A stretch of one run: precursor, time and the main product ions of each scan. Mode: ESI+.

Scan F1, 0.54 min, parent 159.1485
Mass;Rel. Int.
159.150;100.0
86.096;34.4
142.124;21.9
125.007;18.0
113.963;12.7
86.057;6.2
118.034;5.7
85.070;5.5
112.077;5.5
141.064;5.5
113.087;4.6
137.964;4.3
156.974;4.3
100.037;4.1
125.965;4.1
113.074;3.4

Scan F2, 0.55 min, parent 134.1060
Mass;Rel. Int.
87.099;100.0
86.096;35.0
134.107;6.3

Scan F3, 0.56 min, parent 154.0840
Mass;Rel. Int.
154.083;100.0
136.014;89.8
110.035;88.3
137.018;19.4
135.054;15.8
130.982;11.7
76.105;11.0
149.024;9.9
111.039;8.4

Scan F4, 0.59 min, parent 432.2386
Mass;Rel. Int.
319.153;100.0
337.163;66.9
224.085;36.3
206.073;23.1
239.135;14.7
301.141;14.4
320.153;13.1
188.052;12.8
432.237;12.8
132.103;10.6
321.161;10.6
209.997;9.4
219.084;9.4
127.050;9.1
242.092;9.1
190.048;8.8
294.349;8.8
158.045;8.4
121.068;8.1
155.082;8.1
177.063;8.1
255.019;8.1
301.330;8.1
302.131;8.1
171.029;7.8
248.095;7.5
252.025;7.5
188.013;6.9
430.172;6.9
171.045;6.6
257.061;6.6
280.088;6.2
287.971;6.2
317.979;6.2
345.136;6.2
274.074;5.9

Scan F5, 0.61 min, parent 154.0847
Mass;Rel. Int.
110.034;100.0
154.083;100.0
136.015;44.4
111.032;10.7
110.069;10.3
135.092;9.5

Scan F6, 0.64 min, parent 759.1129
Mass;Rel. Int.
622.029;100.0
138.091;26.5
121.065;26.3
623.031;13.6
540.005;9.8
624.025;7.0
413.982;3.8
274.930;3.6
122.068;3.2
245.938;3.2

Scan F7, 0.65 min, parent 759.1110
Mass;Rel. Int.
622.029;100.0
138.091;42.3
121.064;31.2
623.029;13.5
540.005;5.1
455.994;5.0
139.095;4.5
475.987;3.4

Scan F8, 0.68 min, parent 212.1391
Mass;Rel. Int.
195.115;100.0
212.142;60.0
196.114;17.0
167.122;16.7
84.955;15.2
153.101;7.9
201.015;7.6
166.128;7.0
182.988;5.0

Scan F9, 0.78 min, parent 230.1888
Mass;Rel. Int.
230.188;100.0
100.073;23.1
201.014;12.3
215.162;9.6
219.029;8.5
172.151;8.3
171.151;7.9
216.001;7.5
207.017;7.3
132.025;6.7
85.083;6.2
211.002;6.2
213.154;6.2
103.076;5.8
184.104;5.8
183.005;5.4
166.117;5.2
117.091;5.0
212.059;5.0
185.003;4.8
212.181;4.8
202.864;4.4
185.063;4.2
84.961;4.0
172.966;4.0
211.134;3.8

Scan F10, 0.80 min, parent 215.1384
Mass;Rel. Int.
215.141;100.0
129.101;20.1
84.079;10.5
189.003;8.1
170.079;7.2
197.133;6.1
154.120;5.2
117.074;5.0
199.096;4.8
101.106;4.6
111.073;4.6
196.083;4.6
169.930;4.4
200.130;4.4
136.952;4.2
159.032;4.1
169.979;3.9
130.087;3.7
207.024;3.3

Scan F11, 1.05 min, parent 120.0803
Mass;Rel. Int.
120.080;100.0
103.055;30.3

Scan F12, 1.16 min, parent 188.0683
Mass;Rel. Int.
188.065;100.0
86.098;15.1
182.960;14.1
179.103;13.1
161.846;12.0
147.115;11.7
114.968;10.0
131.973;9.6
136.951;9.6
145.923;8.6
132.105;7.6
158.056;7.6
119.975;6.9
159.968;6.5
117.070;6.2

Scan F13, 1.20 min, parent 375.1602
Mass;Rel. Int.
120.081;100.0
166.088;85.1
210.045;15.9
121.085;14.3
311.148;12.2
182.116;9.7
248.132;8.4
264.032;8.4
185.982;7.2
194.962;7.2
242.062;7.2
169.092;6.9
276.109;6.9
276.160;6.9
286.931;6.9
293.062;6.5
217.988;6.2
132.049;5.6
301.067;5.0

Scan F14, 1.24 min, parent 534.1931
Mass;Rel. Int.
369.110;100.0
370.118;23.9
222.044;22.4
388.130;17.6
387.127;17.0
240.060;16.8
250.034;13.9
391.105;13.9
219.041;11.6
204.033;9.9
279.105;8.5
405.054;8.2
351.102;7.4
371.234;7.4
194.046;6.8
367.022;6.8
387.039;6.8
391.072;6.8
487.033;6.8
516.214;6.8
188.075;6.5
223.039;6.5
365.232;6.5
333.144;6.2
290.028;6.0
166.089;5.7
226.959;5.7
323.095;5.7
458.956;5.7
487.721;4.8
331.182;4.5
381.010;4.5

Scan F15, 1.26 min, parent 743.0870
Mass;Rel. Int.
644.013;100.0
413.103;72.4
188.068;34.7
578.178;31.8
645.020;23.5
284.046;19.3
254.043;16.7
493.118;13.2
576.648;12.2
232.063;11.9
251.096;10.9
177.019;10.3
189.073;9.3
469.996;9.3
140.063;8.7
267.039;8.7
435.070;8.7
494.112;8.7
654.274;8.7
327.068;8.4
414.098;8.4
464.041;8.4
533.455;8.4
542.017;8.4
709.088;8.4
369.108;8.0
495.125;8.0
262.975;7.7
310.003;7.7
721.026;7.7
166.088;7.4
319.968;7.4
421.104;7.4
622.030;7.4
706.128;7.4
229.088;7.1

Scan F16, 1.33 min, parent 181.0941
Mass;Rel. Int.
181.097;100.0
163.087;31.6
97.970;11.4
167.060;7.6
135.092;6.9
157.969;6.9
106.988;6.6
163.942;6.2
95.086;5.7
141.958;5.5
84.961;4.6
135.027;3.9

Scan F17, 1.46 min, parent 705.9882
Mass;Rel. Int.
644.010;100.0
705.979;77.2
645.006;12.2
685.979;11.2
517.614;9.9
460.421;9.6
535.929;9.6
602.019;9.6
374.036;9.0
326.700;8.7
457.018;8.7
575.211;8.7
570.982;8.3
625.926;8.0
84.957;7.4
435.993;7.4
521.923;7.4
686.657;7.4
223.098;7.0
270.033;7.0
646.015;7.0
291.934;6.7
477.976;6.7
676.010;6.7
170.094;6.4
449.740;6.4
380.747;6.1
645.871;5.4
476.118;5.1
541.995;5.1
559.962;5.1

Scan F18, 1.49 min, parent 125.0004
Mass;Rel. Int.
84.959;100.0
102.974;20.1
84.043;10.3
120.983;8.6
102.959;6.2

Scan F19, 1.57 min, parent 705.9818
Mass;Rel. Int.
644.011;100.0
705.978;38.2
645.022;35.0
602.017;21.7
622.037;10.7
485.965;9.0
375.832;8.1
442.007;8.1
528.902;8.1
325.961;7.2
582.014;7.2
646.015;7.2
652.966;7.2
685.964;7.2
227.951;6.9
404.330;6.4
426.026;6.1
87.098;5.8
368.902;5.5
561.995;5.5
414.988;5.2
493.157;5.2
284.941;4.9
542.020;4.9
339.209;4.6

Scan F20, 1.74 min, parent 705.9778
Mass;Rel. Int.
644.012;100.0
705.983;63.3
602.024;34.7
703.986;13.7
518.002;11.4
646.020;11.4
531.047;11.1
625.116;10.8
290.902;9.3
579.975;9.3
495.005;8.5
616.067;8.2
226.951;7.6
363.967;7.6
582.032;7.6
84.960;7.3
357.129;7.3
466.884;7.3
266.960;7.0
680.056;7.0
326.991;6.7
519.993;6.7
587.951;6.7
645.010;6.7
331.949;6.4
346.096;6.4
638.927;6.4
306.024;5.8
317.189;5.5
341.005;5.5
396.039;5.2
455.861;5.2
575.069;5.2
592.242;5.2
333.090;5.0
358.954;5.0

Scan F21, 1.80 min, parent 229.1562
Mass;Rel. Int.
129.104;100.0
130.087;89.5
84.081;65.0
213.162;59.3
147.111;27.6
152.957;25.2
159.115;24.4
195.159;21.1
102.088;20.3
214.157;20.3
168.142;19.5
213.136;17.9
216.081;17.9
136.927;17.1
180.058;16.3

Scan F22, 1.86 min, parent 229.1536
Mass;Rel. Int.
130.085;100.0
229.157;59.3
129.099;35.3
89.109;32.7
168.136;24.7
134.962;22.0
113.111;17.3
205.011;16.7
84.960;16.0
164.073;16.0
211.143;15.3
118.918;14.0
181.910;12.7

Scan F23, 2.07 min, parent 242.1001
Mass;Rel. Int.
242.102;100.0
116.063;7.2
84.081;6.8
114.093;5.6
174.040;5.6
153.052;5.4
170.078;5.2
195.154;5.0
196.064;4.7
92.055;4.5
127.053;4.5
212.874;4.5
201.186;4.1

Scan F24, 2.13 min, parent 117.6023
Mass;Rel. Int.
118.086;100.0
117.601;47.3
116.965;7.1

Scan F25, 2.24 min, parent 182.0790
Mass;Rel. Int.
182.080;100.0
113.963;17.0
95.972;9.9
165.103;9.9
133.073;8.3
137.068;8.0
164.129;8.0
148.110;7.7
156.074;7.1
165.059;7.1
136.075;6.8
136.954;6.8
139.961;6.8
163.125;6.8
172.104;6.8
119.082;6.5
163.087;6.5
138.092;6.2
160.969;6.2
176.005;6.2
125.965;5.9

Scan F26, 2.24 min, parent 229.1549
Mass;Rel. Int.
229.156;100.0
130.084;11.2
132.105;7.1
211.149;7.1
212.059;6.8
157.060;6.6
116.073;6.0
149.060;6.0
198.122;6.0
210.145;5.8
142.083;5.2
86.094;5.0
186.955;5.0
181.950;4.8
184.968;4.6
113.032;4.2
159.965;3.7
211.113;3.5

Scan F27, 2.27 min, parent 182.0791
Mass;Rel. Int.
182.077;100.0
123.041;15.9
139.965;15.9
141.957;15.0
121.105;9.7
119.092;9.4
95.086;8.6
123.094;8.0
136.077;8.0
103.958;7.7
141.069;7.7
113.963;6.8
137.060;6.5
159.121;6.5
159.966;6.5
125.964;6.2
156.069;5.9
131.978;5.0
165.061;5.0

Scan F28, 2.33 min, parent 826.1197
Mass;Rel. Int.
622.031;100.0
205.096;26.6
188.070;23.3
623.031;17.0
558.016;4.8
206.100;4.6
624.036;3.1

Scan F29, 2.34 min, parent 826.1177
Mass;Rel. Int.
622.027;100.0
205.097;23.1
188.070;20.9
623.029;13.2
206.097;5.1
540.011;4.4
621.950;3.6

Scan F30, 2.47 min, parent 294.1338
Mass;Rel. Int.
120.080;100.0
294.136;83.5
248.127;61.0
166.085;55.6
230.118;51.1
278.104;12.3
212.105;11.1
184.108;10.9
84.085;10.4
86.096;10.2
249.136;10.0
231.125;9.8
170.096;9.3
236.170;8.9
276.117;8.2
137.084;7.5
165.054;7.4
186.094;7.0
256.012;7.0
105.064;6.7
130.087;6.3
153.952;6.1
289.131;6.1
111.069;6.0
174.036;5.8
176.897;5.8
234.112;5.8
84.042;5.6
129.105;5.6
191.998;5.6
232.106;5.4
204.108;5.3
128.074;5.1
138.087;5.1
253.089;5.1
233.095;4.7

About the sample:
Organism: Homo sapiens
Instrument: maXis
Study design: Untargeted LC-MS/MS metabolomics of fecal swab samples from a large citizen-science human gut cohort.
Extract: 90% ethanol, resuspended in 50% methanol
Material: feces
Clinical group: unhealthy (not otherwise specified)
Dataset: AmericanGut3K dataset
